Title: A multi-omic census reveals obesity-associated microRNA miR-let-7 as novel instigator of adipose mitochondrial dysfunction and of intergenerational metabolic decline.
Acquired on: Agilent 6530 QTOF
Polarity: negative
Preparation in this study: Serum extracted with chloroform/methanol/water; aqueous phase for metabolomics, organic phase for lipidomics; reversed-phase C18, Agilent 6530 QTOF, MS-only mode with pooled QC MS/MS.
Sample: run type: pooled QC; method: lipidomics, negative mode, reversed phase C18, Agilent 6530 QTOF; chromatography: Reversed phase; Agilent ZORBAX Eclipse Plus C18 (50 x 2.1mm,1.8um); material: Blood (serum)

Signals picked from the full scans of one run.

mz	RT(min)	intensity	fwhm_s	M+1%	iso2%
704.620	7.50	1.4e4	7	53	17
680.591	7.50	5.0e3	7	-	-
702.605	7.52	3.4e3	10	-	-
701.608	7.53	4.6e3	12	-	-
59.080	7.53	3.7e3	12	-	-
724.646	7.54	1.5e4	7	57	-
666.608	7.54	1.0e4	8	53	-
778.618	7.54	7.6e3	7	48	16
727.626	7.54	3.6e3	9	-	-
642.561	7.54	3.4e3	7	48	-
664.626	7.55	9.6e3	7	53	-
700.606	7.56	6.3e3	7	-	-
692.621	7.62	7.2e3	7	52	-
846.660	7.62	1.0e4	8	59	50
810.684	7.63	3.1e4	7	55	17
870.704	7.63	2.3e4	7	57	18
952.707	7.63	7.0e3	7	66	22
873.686	7.63	6.5e3	7	58	20
970.666	7.63	3.6e3	7	73	35
924.676	7.64	9.7e3	7	56	20
900.714	7.64	3.5e3	8	62	-
709.654	7.75	3.2e3	8	-	-
766.620	7.79	3.7e3	9	53	-
712.647	7.80	1.3e4	8	51	16
688.603	7.80	4.0e3	8	62	56
652.626	7.81	8.5e3	7	47	13
529.466	7.81	3.0e5	9	38	8
680.622	7.85	1.9e5	6	44	-
620.600	7.85	2.3e4	7	49	12
711.632	7.85	3.9e3	11	-	-
656.577	7.86	3.9e4	7	49	42
734.593	7.86	1.0e4	7	53	-
666.606	7.86	7.3e3	7	49	-
683.602	7.90	2.4e4	11	-	-
684.596	7.91	1.5e4	10	40	11
706.637	7.92	1.1e5	7	50	14
682.602	7.92	3.2e4	6	-	-
646.615	7.92	1.5e4	7	48	16
736.645	7.93	5.9e3	7	49	-
709.618	7.94	1.4e4	7	63	-
760.609	7.94	1.1e4	7	47	14
527.449	8.03	3.7e4	8	38	-
684.604	8.05	3.6e3	2	-	-
682.628	8.06	1.2e4	6	50	-
684.609	8.09	3.3e3	7	-	-
780.634	8.12	6.7e3	7	56	-
702.618	8.12	6.2e3	8	45	46
726.663	8.13	1.7e4	7	49	17
666.641	8.13	1.1e4	7	47	16
729.639	8.13	4.0e3	8	54	20
696.647	8.14	5.8e3	13	-	-
752.677	8.14	3.2e3	10	-	-
709.647	8.15	3.5e3	9	-	-
697.621	8.17	5.9e3	7	46	15
634.616	8.18	5.0e3	7	45	14
694.637	8.19	3.2e4	7	48	-
670.592	8.19	9.7e3	8	51	44
748.608	8.19	4.1e3	8	48	20
736.683	8.34	3.8e3	8	53	-
740.677	8.44	3.1e3	12	-	-
762.624	8.48	8.3e3	8	-	-
711.635	8.49	1.1e4	6	50	-
708.653	8.49	7.2e4	7	50	16
684.608	8.49	2.1e4	7	49	42
648.632	8.49	1.1e4	7	50	13
738.665	8.49	4.2e3	8	51	-
763.627	8.50	4.3e3	7	29	-
374.997	8.67	3.4e3	274	16	-
724.682	8.68	3.7e3	9	52	25
711.668	8.69	3.5e3	8	38	-
754.693	8.73	3.1e3	10	61	-
738.698	8.94	5.7e3	8	56	-
218.010	9.11	4.7e3	491	-	-
141.117	9.14	3.0e4	19	-	-
276.996	9.28	3.1e3	267	-	-
155.005	9.60	3.1e3	10	-	-
155.005	9.81	3.2e3	2	-	-
283.035	9.83	3.2e3	51	-	-
456.999	10.16	3.6e3	289	-	-
155.009	10.23	3.1e3	5	-	-
283.036	10.40	3.3e3	13	-	-
155.005	10.57	3.1e3	13	-	-
539.002	10.59	3.7e3	320	-	-
422.135	10.64	3.3e3	283	-	-
775.614	10.66	3.4e3	19	-	-
283.036	10.80	3.2e3	31	-	-
309.178	11.13	3.2e3	63	-	-
305.219	11.20	5.5e3	31	-	-
265.151	11.26	4.7e3	52	-	-
197.053	11.48	3.3e3	167	-	-
305.219	11.56	4.6e3	25	-	-
155.005	11.67	3.2e3	28	-	-
321.004	11.86	3.7e3	243	-	-
283.035	11.91	3.3e3	70	-	-
305.219	12.19	4.2e3	6	-	-
283.033	12.20	3.4e3	4	-	-
288.017	12.30	3.3e3	20	-	-
305.218	12.34	4.2e3	6	-	-
155.003	12.39	3.2e3	18	-	-
283.035	12.49	3.3e3	20	-	-
